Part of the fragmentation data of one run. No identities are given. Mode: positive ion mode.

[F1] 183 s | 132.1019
86.0972 999
87.1014 130
130.0302 67
132.1035 811

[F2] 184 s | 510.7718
84.0832 144
120.0834 219
159.0798 190
169.0859 134
173.1290 150
183.1461 134
185.1641 163
187.1113 369
199.1080 131
201.1182 147
213.1202 702
214.1265 176
215.1387 134
227.1190 152
291.1308 142
359.1597 131
459.1747 134
502.2638 211
508.2346 286
509.1879 150
509.2437 187
510.7744 999

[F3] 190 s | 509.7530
86.0974 197
104.0605 203
136.0752 488
185.1604 151
209.0816 183
213.1194 203
215.0791 174
219.2069 160
229.1480 285
235.1169 239
249.1241 170
265.1148 187
293.1100 560
301.2135 164
390.8688 154
415.2636 160
476.2551 220
506.7802 193
507.2440 599
507.2812 295
508.1815 298
509.7547 999

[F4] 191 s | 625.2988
120.0798 144
136.0772 32
187.1062 344
188.1082 31
207.1129 31
217.0957 35
229.1538 50
235.1062 89
245.1312 29
274.1172 114
275.1202 29
292.1268 79
312.1999 25
319.1660 28
411.2039 59
439.2018 105
562.5245 23
615.8135 25
622.0269 51
623.3251 28
623.3872 24
625.2988 999

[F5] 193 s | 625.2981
119.0679 50
120.0806 193
136.0765 81
145.0609 50
177.1013 64
187.1066 717
207.1150 41
217.0965 162
229.1493 93
235.1071 58
264.1318 60
274.1171 179
292.1289 150
330.1399 45
394.1879 44
411.1984 69
439.1936 219
569.2491 45
573.6755 44
622.0314 74
623.3193 72
625.2980 999

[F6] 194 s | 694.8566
136.0761 999
163.1073 220
182.0811 283
211.1447 181
212.0988 193
213.1619 201
257.1274 212
278.1096 633
279.1161 212
309.1488 268
319.1578 189
347.1554 201
391.1942 444
395.2003 220
431.2124 193
455.2172 354
504.2796 503
505.2750 220
559.2656 216
614.2189 216
691.3876 248
692.2672 248

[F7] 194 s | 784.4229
200.1016 96
213.1205 91
214.1555 154
215.1392 138
217.1306 120
242.1482 167
262.1158 94
275.1035 125
284.1599 134
293.1492 98
314.1974 94
315.1990 181
336.1344 105
342.1781 91
371.1584 154
376.2173 91
426.2036 105
470.2194 96
513.1983 96
629.3375 149
782.4214 103
784.4249 999

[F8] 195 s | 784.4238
86.0964 410
171.1097 184
200.1010 134
201.1164 125
207.1066 134
268.1667 134
272.1551 146
313.1842 131
330.1613 134
365.0955 137
401.1827 149
427.1093 149
472.2050 131
518.1978 143
527.2203 175
597.8282 140
620.2498 143
629.3340 306
654.3353 146
676.3604 134
782.3885 181
784.4233 999

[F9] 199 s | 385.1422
86.0982 43
116.0717 26
120.0809 43
124.0756 125
126.0577 29
180.1007 546
181.1009 46
303.1684 999
304.1715 164
337.1881 24
351.2278 27
369.1911 21
370.1790 21
374.6660 21
383.2046 51

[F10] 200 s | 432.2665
86.0983 514
120.0794 256
136.0776 380
137.0700 94
147.1120 315
163.0827 103
187.0969 85
197.1293 92
223.0948 98
249.1599 264
260.2012 168
261.0963 85
277.1572 162
318.1598 122
372.1958 96
378.1634 188
407.1876 87
411.7064 101
420.2120 92
430.1105 109
430.1991 210
432.2661 999

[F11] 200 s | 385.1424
86.0944 31
116.0696 118
120.0782 53
124.0744 127
126.0550 36
138.0898 45
180.1009 714
181.1053 102
187.1431 22
213.1274 30
219.1142 34
245.1295 42
260.0555 34
273.1221 43
289.1441 23
303.1682 999
304.1742 200
366.2403 23
367.2177 29
369.1882 32
383.1587 46
383.2029 53

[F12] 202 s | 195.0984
123.1175 15
133.0815 24
135.0455 62
136.0507 21
137.0448 22
145.9667 38
147.0773 34
148.1198 23
152.9992 37
155.9652 30
159.0422 30
177.1290 31
195.0985 999

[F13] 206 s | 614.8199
86.1003 322
126.0545 223
180.1030 275
185.0746 204
200.1013 492
215.1336 303
229.1546 189
260.1943 223
303.1794 279
314.1869 194
331.1601 294
332.1612 223
416.1334 218
438.2214 213
469.2759 194
497.2106 232
556.2883 208
570.3033 199
612.3641 312
613.2711 194
613.3118 227
614.8268 999

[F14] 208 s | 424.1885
124.0763 84
129.0728 93
136.0724 98
171.1117 76
180.1018 782
181.1042 200
197.1280 72
209.1286 71
213.1218 78
253.1946 84
254.0671 80
272.0774 130
275.2085 95
283.1628 87
303.1686 999
351.2254 89
361.1469 110
380.1739 80
407.2621 93
409.1381 128
422.1600 85
422.2796 180

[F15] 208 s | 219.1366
123.0438 95
138.0560 54
142.9998 78
143.1076 91
147.0821 99
150.0989 99
152.0057 78
155.0524 107
156.9874 145
164.0777 128
177.0897 78
178.0363 111
180.9605 165
189.0814 91
193.0013 128
193.1646 83
198.9643 124
203.1089 145
215.1500 95
219.1406 999

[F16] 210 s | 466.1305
163.1093 35
218.0459 41
229.1527 31
236.0622 45
254.0654 57
268.1134 45
350.2027 116
359.1203 45
361.1428 165
362.1456 33
365.1895 31
367.1798 134
377.1348 88
379.1581 152
380.1563 46
402.1513 34
441.1011 64
443.1190 178
444.1182 41
459.9155 35
461.1255 37
464.2386 999

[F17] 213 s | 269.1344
106.0667 117
115.0370 117
133.0313 121
138.0945 173
149.0080 121
159.0287 98
165.1283 107
167.1594 103
178.1004 117
201.0879 121
210.0164 103
216.1325 131
221.0288 145
225.1423 98
237.0272 103
248.1538 103
251.1235 149
259.1305 163
261.0734 89
263.0470 98
265.0390 140
269.1353 999

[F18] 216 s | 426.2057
86.0993 97
115.0534 59
126.0914 79
145.0979 84
169.0961 59
173.1260 77
180.1009 999
181.1040 130
209.1235 59
305.1851 353
306.1927 79
335.2371 141
353.2459 195
354.2608 64
355.1745 79
371.2563 319
372.2652 96
389.2656 280
390.2710 118
407.2837 70
424.1884 200
424.2543 75

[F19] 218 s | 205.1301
108.0342 71
128.0597 65
149.1256 80
156.0631 85
175.0865 74
178.1189 111
181.9768 83
185.0655 88
194.9897 83
195.0890 91
202.0974 57
205.1287 999

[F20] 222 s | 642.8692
120.0656 91
136.0782 129
141.1013 80
159.0923 120
195.0737 105
211.1115 81
212.1031 196
214.1534 81
216.0977 90
227.1085 86
254.1108 86
255.1507 96
348.7198 115
385.2389 88
387.1778 80
500.2657 78
521.2654 93
634.3666 124
639.8455 124
641.3055 159
641.3645 143
642.8684 999

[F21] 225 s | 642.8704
86.0981 119
120.0812 96
136.0735 75
159.0919 82
187.1490 96
195.0682 96
212.1016 143
233.1395 75
268.1659 121
286.1481 87
294.1807 82
295.1315 85
305.1808 90
313.1458 131
333.1838 106
334.1720 91
513.2860 87
612.3241 79
634.9928 81
640.3120 100
640.3542 147
642.8650 999

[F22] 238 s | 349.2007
120.0812 197
123.0777 147
147.0823 386
162.0227 164
169.1037 243
241.1554 197
251.1097 227
259.1345 155
265.0821 151
286.1740 185
303.1955 185
304.1945 189
306.1306 151
313.1827 214
329.2202 281
331.1893 479
332.2188 235
333.2023 197
335.8525 160
347.2252 256
347.2523 160
349.2010 999

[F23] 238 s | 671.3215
84.0466 166
110.0693 180
120.0793 217
130.0687 313
155.0802 150
159.0928 459
204.1301 160
229.1529 190
253.0923 173
258.1213 190
317.2113 153
365.1830 173
429.2363 163
611.3035 224
614.2953 194
615.4001 194
615.4233 197
665.6423 258
668.3542 211
669.3796 177
669.4299 289
671.3154 999

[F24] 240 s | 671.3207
88.0455 152
120.0810 123
129.1022 141
140.1408 129
159.0918 187
170.0596 138
201.1194 149
321.1830 178
373.1735 123
383.1544 138
393.1625 135
449.2117 118
482.2554 164
541.2451 121
579.2610 132
607.2353 155
624.2658 126
653.3667 164
665.9869 141
669.3040 164
669.3633 129
671.3181 999

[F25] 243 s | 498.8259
86.0986 541
120.0819 128
129.1015 155
147.1146 323
184.0728 108
187.1425 488
199.1472 138
215.1344 295
216.1406 110
242.1519 193
271.2156 100
295.1645 148
325.2479 110
378.1113 128
390.1397 100
392.2591 123
462.2794 183
464.2652 105
480.2751 258
496.2036 135
497.2085 125
498.8295 999

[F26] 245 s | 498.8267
86.0979 292
161.0960 189
177.1017 185
181.1007 177
187.1435 999
199.1432 164
199.1841 173
215.1383 247
244.1684 206
302.1221 173
313.1848 432
357.0584 173
357.2400 263
391.7581 238
461.1805 169
467.4858 177
479.3229 193
480.2798 358
481.2809 292
497.2552 337
497.2859 440
498.8217 654

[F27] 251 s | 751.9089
85.0858 353
143.1187 596
187.0821 579
187.1060 823
202.1172 487
244.1271 520
258.1309 344
261.1388 386
288.1285 411
301.1274 470
303.1680 428
304.1700 336
312.1942 353
367.1968 504
382.1976 336
515.2520 353
685.3471 336
748.3043 395
749.7282 437
750.0801 999
750.3926 722
751.9014 697

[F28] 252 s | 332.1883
107.0853 214
119.0881 176
125.0960 191
173.0956 260
173.1350 272
189.1108 184
195.1349 195
198.0986 237
201.1250 325
210.1319 230
211.1117 494
219.1390 283
237.1528 283
253.1396 188
267.1726 999
269.1874 207
285.1827 341
287.1422 180
287.1994 184
305.0985 199
315.1617 498
332.1865 835

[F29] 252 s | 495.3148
116.0721 83
126.0215 120
147.1088 108
156.1372 71
175.1142 83
184.0723 179
199.1516 99
213.1235 999
214.1254 161
217.0777 101
253.1248 125
263.1526 72
286.1640 74
304.1483 90
312.1935 103
319.1009 67
340.6690 67
392.2599 69
402.1364 72
440.2201 71
479.3218 78
493.3076 179

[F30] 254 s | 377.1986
99.0816 490
111.0442 211
113.0969 298
133.1004 174
135.1161 271
151.1098 251
161.1281 174
179.1394 372
191.1022 238
245.1374 211
246.1386 181
259.2060 225
277.2185 999
295.2256 580
326.1033 181
339.2140 178
343.2174 178
357.1870 201
357.2427 174
375.1322 178
375.2205 208
375.2538 201

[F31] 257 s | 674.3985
169.0798 110
185.0522 140
187.1447 692
202.0816 129
213.1227 154
215.1388 615
286.1720 156
303.1718 112
313.1197 121
331.1253 140
343.1630 148
359.2620 178
391.2027 132
399.2498 121
463.1869 112
476.1866 112
535.1490 115
591.7848 121
593.3318 112
671.3776 112
672.3073 145
674.3985 999

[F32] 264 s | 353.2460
121.1062 326
153.8729 221
155.0823 221
157.1031 256
159.1165 216
169.1010 256
189.0878 186
197.1280 356
207.1194 181
209.1344 196
211.1451 999
221.1516 186
252.1849 191
257.1552 231
271.1689 201
311.2087 211
315.2029 221
333.1874 236
333.2109 171
335.2402 407
351.2107 582
353.2462 899

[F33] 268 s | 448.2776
132.0832 575
147.1168 398
193.1210 495
211.1488 610
213.1657 540
219.0935 380
225.1668 407
239.1422 380
271.2115 707
279.1416 389
353.2453 654
371.2642 999
389.2641 424
395.2956 380
407.2825 840
411.2881 522
412.2758 371
429.3031 911
430.3036 778
431.2149 380
445.2543 752
446.2656 442

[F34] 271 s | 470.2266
141.0717 45
173.1303 47
180.0998 81
195.1220 44
205.1231 52
211.1386 44
223.1065 56
224.1642 50
292.1986 47
335.2397 48
345.1425 999
346.1467 102
347.1588 80
355.2657 71
416.2531 48
429.2588 241
451.2166 65
454.2185 54
467.3309 48
468.2147 49
468.2854 56
470.2314 453

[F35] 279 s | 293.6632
104.9989 311
145.0485 403
164.0822 445
180.0862 369
181.0881 353
191.1422 294
195.0696 319
212.1130 327
214.1099 445
223.1155 806
231.1139 311
232.1226 999
233.1160 445
241.1300 756
244.1315 470
247.1664 395
249.1274 302
253.1322 789
253.1931 462
260.1444 588
262.1497 512
269.1056 420

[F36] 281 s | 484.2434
166.0890 86
171.1148 50
183.1179 71
185.1349 67
211.1162 48
235.1487 53
243.1342 51
259.1612 53
271.1437 148
331.1653 121
335.2329 48
353.2473 476
354.2524 65
359.1602 442
360.1667 81
369.2411 171
371.2553 999
372.2558 227
443.2396 56
450.2866 101
482.3098 56
484.2483 101

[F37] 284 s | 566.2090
299.1328 66
355.2640 56
371.2633 49
373.2698 48
407.1900 78
409.2036 68
425.1945 42
427.2150 381
428.2171 101
429.2186 38
433.2301 50
445.2237 688
446.2283 257
447.2311 87
463.2380 116
464.2482 75
525.1830 239
526.1884 74
543.1928 999
544.1965 198
545.1962 140
563.2213 55

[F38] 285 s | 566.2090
355.2623 104
393.2093 213
409.2040 183
411.2177 385
412.2213 168
427.2165 243
428.2191 189
429.2347 265
430.2337 95
445.2249 516
446.2258 233
447.2414 336
463.2322 109
491.1750 102
509.1852 141
525.1778 288
527.1953 516
528.2047 151
543.1918 968
544.1945 310
545.2081 999
546.2118 403

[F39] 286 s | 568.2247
355.2654 84
373.2765 68
393.2084 197
411.2193 414
412.2249 177
427.2120 124
429.2324 262
445.2288 118
446.2269 83
447.2417 259
448.2454 61
465.2511 144
491.1776 67
509.1868 97
525.1828 98
527.1982 574
528.2017 133
543.1959 291
544.1938 65
545.2107 999
546.2122 199
547.2119 94

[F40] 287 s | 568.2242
393.2095 194
409.2014 47
411.2204 430
412.2207 121
427.2139 60
429.2310 260
430.2311 105
445.2271 70
447.2390 225
448.2434 66
465.2511 64
491.1719 48
509.1885 98
527.1985 532
528.2060 119
529.2008 47
543.1912 92
544.1918 39
545.2089 999
546.2125 228
547.2126 106
563.2220 39

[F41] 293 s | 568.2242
355.2628 63
373.2683 49
393.2115 197
394.2101 42
411.2207 507
412.2241 166
429.2308 351
430.2332 54
447.2381 300
448.2420 80
465.2513 144
466.2525 46
495.3192 77
509.1864 75
527.1977 669
528.2060 138
529.2033 51
545.2104 999
546.2150 167
547.2067 71
548.2018 49
566.3793 88

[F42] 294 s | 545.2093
199.1495 165
300.2769 97
355.2586 215
373.2702 121
391.1936 81
393.2107 244
409.1799 92
411.2218 316
411.2873 86
412.2247 121
429.2296 193
429.2969 463
430.2291 206
430.3028 255
447.2408 224
498.4958 121
509.1797 83
524.3734 83
527.1934 437
528.2020 138
543.3410 103
545.2046 999

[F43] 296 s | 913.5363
353.2454 539
354.2462 185
355.2621 997
356.2607 169
369.2414 169
371.2552 999
372.2599 319
373.2722 802
374.2751 296
389.2652 632
391.2793 150
407.2823 187
408.3053 141
413.2657 709
414.2676 202
423.2794 121
425.2887 249
506.2841 252
815.5616 158
816.5833 131
833.5752 141
913.5366 209

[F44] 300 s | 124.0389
123.0529 138
123.0942 77
124.0386 999
124.0892 165

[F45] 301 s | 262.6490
117.0679 202
129.0449 185
141.0738 214
147.1179 208
161.1335 219
163.1238 185
175.0692 179
177.0739 347
183.0823 387
186.0844 294
196.0682 277
201.1187 185
215.1158 416
217.0739 370
218.2155 214
223.1083 254
224.1239 999
233.1347 976
245.0728 196
250.1304 271
251.1408 191
261.1394 375

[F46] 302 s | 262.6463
105.0697 449
107.0852 560
131.0828 367
138.0312 336
141.0646 377
156.0888 438
161.1402 367
171.1029 347
177.0712 612
195.0985 357
203.0560 336
215.1226 999
219.1405 336
223.1200 479
224.1278 938
226.1586 377
233.0908 469
233.1264 612
242.1396 398
250.1409 571
251.1375 897
261.1296 775

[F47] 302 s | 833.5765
271.1715 89
299.2019 50
335.2346 130
353.2472 999
354.2526 117
355.2619 84
369.2389 45
371.1955 45
371.2595 610
372.2562 187
373.2728 167
374.2693 52
389.2689 302
390.2769 121
391.2759 52
405.2519 57
407.2751 155
425.2886 461
426.2936 176
427.2467 47
431.2755 103
833.5750 102

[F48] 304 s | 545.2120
151.1142 196
187.0983 229
387.2571 191
407.1682 201
427.1820 201
429.2295 373
429.2940 430
445.1971 253
447.2518 201
504.2356 215
516.8359 196
522.2449 507
524.2678 225
525.1615 225
527.1969 555
527.3054 258
542.2747 220
542.3234 234
542.3599 416
543.2548 225
543.3387 430
545.2046 999

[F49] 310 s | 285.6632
139.0054 89
141.0560 95
159.1180 143
187.1494 91
200.1132 109
205.1249 91
206.1153 129
215.1170 400
224.1237 729
233.1282 611
234.1315 141
242.1366 511
245.1369 123
251.1389 459
254.0201 98
254.1431 150
260.1098 123
260.1450 999
263.1447 150
272.1618 281
272.2104 100
283.1211 125

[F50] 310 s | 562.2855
132.9597 124
166.0310 140
169.1027 145
199.1464 186
209.1340 213
227.1382 140
303.1770 118
337.2512 293
355.2614 199
413.2978 213
428.2986 797
429.3035 232
446.3059 326
447.2639 127
451.2964 118
463.2168 148
464.3149 999
465.3228 229
466.3543 137
482.3276 390
504.2971 118
559.3188 210

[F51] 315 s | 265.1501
83.0869 160
144.9684 146
156.0644 193
157.0681 160
160.0607 151
170.0788 160
178.0742 146
197.1101 254
205.1149 160
206.1098 415
207.1107 203
215.1184 424
221.1301 193
224.0997 165
224.1230 773
226.1220 179
227.0630 155
227.1189 155
233.1303 999
236.1430 330
254.1420 556
263.1464 452

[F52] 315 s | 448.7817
159.1178 138
173.1315 93
175.1463 139
191.1476 107
199.1450 107
213.1673 106
355.2623 214
373.2756 221
393.2022 110
401.7619 156
410.2568 353
410.7604 198
411.2188 255
419.2595 180
419.7696 153
428.2632 248
429.2351 337
430.2458 106
431.3658 119
437.2713 475
437.7796 287
447.2431 999

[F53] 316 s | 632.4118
161.1322 137
199.1444 123
315.1945 164
337.2495 156
355.2621 858
356.2703 348
373.2731 536
374.2785 116
399.2162 101
401.2479 149
411.2260 152
429.2348 349
430.2308 147
431.2356 110
447.2429 813
448.2474 119
449.2505 140
465.2497 697
466.2500 429
483.2533 179
623.9084 105
632.4079 999

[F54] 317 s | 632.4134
159.1192 191
161.1306 157
315.1993 153
337.2584 134
355.2626 896
356.2647 350
373.2733 712
391.2774 159
411.2238 139
429.2297 599
430.2343 116
445.2212 157
447.2440 999
448.2530 157
463.2321 175
465.2504 490
466.2512 257
481.2408 136
483.2583 195
614.4120 187
623.4045 116
632.4114 928

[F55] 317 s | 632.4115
195.1404 77
315.1911 87
337.2527 110
353.2487 111
355.2598 999
356.2640 219
373.2695 522
374.2672 112
391.2883 82
411.2199 142
427.2119 219
429.2282 222
445.2233 290
446.2254 82
447.2392 419
463.2370 195
464.2466 116
465.2550 341
466.2535 110
481.2460 321
482.2517 151
632.4144 377

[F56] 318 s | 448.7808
159.1153 235
335.2322 220
353.2461 388
355.2628 625
356.2640 278
373.2737 581
389.2745 392
392.2490 337
400.2477 247
409.2065 251
409.2526 654
409.7508 343
410.2711 218
410.7527 226
418.2610 467
419.2616 395
427.2292 351
436.2688 210
437.2686 314
437.7755 230
445.2223 538
447.2433 999

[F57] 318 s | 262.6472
131.0877 75
151.0740 77
162.1376 93
165.0763 77
175.1117 66
191.0958 89
205.1089 89
213.0800 69
214.1136 110
223.1185 345
224.1259 170
232.1209 621
233.1316 137
240.1279 100
241.1270 999
242.1318 106
250.1292 586
252.1399 93
257.0581 69
258.7761 87
259.1353 114
261.1357 77

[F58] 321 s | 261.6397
133.0501 156
159.0407 130
169.0435 143
180.9207 143
183.1217 112
189.1394 186
191.1015 402
201.0537 117
205.0935 117
210.1299 225
211.0962 104
214.1093 242
217.0699 104
223.1115 355
224.1147 121
227.0272 177
231.1025 121
232.1118 203
234.1002 143
241.1308 999
250.1302 726
259.1368 294

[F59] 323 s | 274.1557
91.0519 247
113.9652 247
134.0733 457
154.9886 400
167.1144 247
185.0823 361
193.0588 314
206.1017 314
213.0949 333
222.0779 276
223.1114 542
224.1239 875
233.1267 438
234.1031 304
242.1395 352
250.1353 590
253.1470 266
255.1555 257
262.1248 285
263.1545 733
264.1512 266
272.1571 999

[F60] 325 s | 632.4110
159.1165 31
195.1435 27
337.2484 27
355.2646 127
356.2654 56
373.2757 55
374.2786 28
393.2079 27
411.2189 68
427.2172 49
429.2321 122
430.2310 44
437.2692 29
447.2411 322
448.2448 90
465.2549 107
466.2522 40
483.2580 27
605.3975 37
614.9028 39
623.4115 27
632.4135 999

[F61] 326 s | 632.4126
149.1330 34
355.2633 154
356.2677 51
373.2685 64
374.2715 27
391.2778 62
410.2578 77
411.2231 91
429.2318 89
430.2361 39
445.2219 36
446.2766 38
447.2429 280
448.2439 43
465.2516 78
481.2549 48
483.2551 36
605.3914 40
614.3962 62
614.9053 52
623.4057 62
632.4130 999

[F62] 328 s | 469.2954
159.1144 46
355.2597 135
356.2608 56
410.2594 43
411.2222 67
419.2621 63
429.2310 191
430.2325 48
431.2776 117
437.2743 328
437.7751 148
438.2764 44
446.2243 44
446.2790 999
446.7800 353
447.2416 526
448.2470 148
448.7834 120
457.7853 47
458.2866 64
465.2488 127
466.2592 47

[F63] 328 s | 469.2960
159.1167 62
161.1337 76
355.2648 209
373.2717 83
411.2190 83
428.2674 91
429.2310 232
430.2363 62
431.2737 142
437.2730 431
437.7726 260
438.2777 61
446.2796 999
446.7785 437
447.2399 540
448.2430 118
448.7815 123
449.2818 61
457.7881 140
458.2915 67
465.2473 139
466.2449 63

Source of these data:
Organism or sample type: Mus musculus
Mass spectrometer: maXis
Preparation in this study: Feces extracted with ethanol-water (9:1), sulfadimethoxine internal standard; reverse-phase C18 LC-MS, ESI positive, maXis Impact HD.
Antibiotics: none
Method: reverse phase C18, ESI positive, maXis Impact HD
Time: 6 months
Material: feces
Health: T1d, NASH driven HCC
Genotype: Pigr knockout
Strain: C57Bl/6
Treatment: high-fat diet
Extract: ethanol-water (9:1)
Dataset: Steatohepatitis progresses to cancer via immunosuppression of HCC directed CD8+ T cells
